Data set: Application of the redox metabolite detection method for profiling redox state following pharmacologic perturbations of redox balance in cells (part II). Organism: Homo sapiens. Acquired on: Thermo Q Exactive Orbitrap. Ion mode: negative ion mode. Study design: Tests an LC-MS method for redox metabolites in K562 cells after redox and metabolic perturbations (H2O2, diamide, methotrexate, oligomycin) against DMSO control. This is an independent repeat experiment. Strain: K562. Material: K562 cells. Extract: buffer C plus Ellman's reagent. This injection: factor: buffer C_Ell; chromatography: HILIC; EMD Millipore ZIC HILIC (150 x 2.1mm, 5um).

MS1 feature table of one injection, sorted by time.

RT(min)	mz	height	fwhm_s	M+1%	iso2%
6.74	215.838	8.2e4	9	-	-
6.74	265.044	6.8e4	15	-	-
6.74	296.476	5.7e4	20	-	-
6.76	259.130	3.7e5	13	15	-
6.78	85.030	5.6e5	59	-	-
6.78	169.098	1.8e5	109	-	-
6.78	149.046	1.5e5	13	-	-
6.78	215.068	1.1e5	22	-	-
6.78	293.115	1.0e5	11	5	-
6.81	99.009	7.6e5	17	6	-
6.81	353.037	2.6e5	11	11	-
6.81	593.961	1.7e5	18	31	-
6.81	116.929	1.5e5	91	-	-
6.81	334.990	8.7e4	17	-	-
6.85	91.022	9.2e5	52	-	-
6.85	180.034	6.0e5	13	-	-
6.85	372.061	1.5e5	12	23	-
6.85	354.051	1.1e5	11	-	-
6.85	157.026	7.2e4	13	-	-
6.85	110.025	7.0e4	104	-	-
6.85	362.121	5.9e4	12	-	-
6.89	192.034	5.6e5	24	11	-
6.89	112.988	4.6e5	13	-	-
6.89	81.046	3.0e5	104	-	-
6.89	233.078	2.9e5	12	11	-
6.89	170.997	2.2e5	15	-	-
6.89	143.046	2.0e5	13	-	-
6.89	116.076	1.6e5	11	-	-
6.89	296.074	1.3e5	12	-	-
6.89	425.106	1.2e5	14	17	-
6.89	171.067	8.2e4	104	-	-
6.89	228.205	6.5e4	27	-	-
6.89	171.041	6.3e4	26	-	-
6.89	162.013	5.8e4	13	-	-
6.92	122.086	5.5e5	13	-	-
6.92	100.986	3.3e5	113	-	-
6.92	159.066	2.6e5	11	-	-
6.92	366.051	1.9e5	25	22	13
6.92	280.069	1.6e5	11	-	-
6.92	151.040	1.1e5	115	-	-
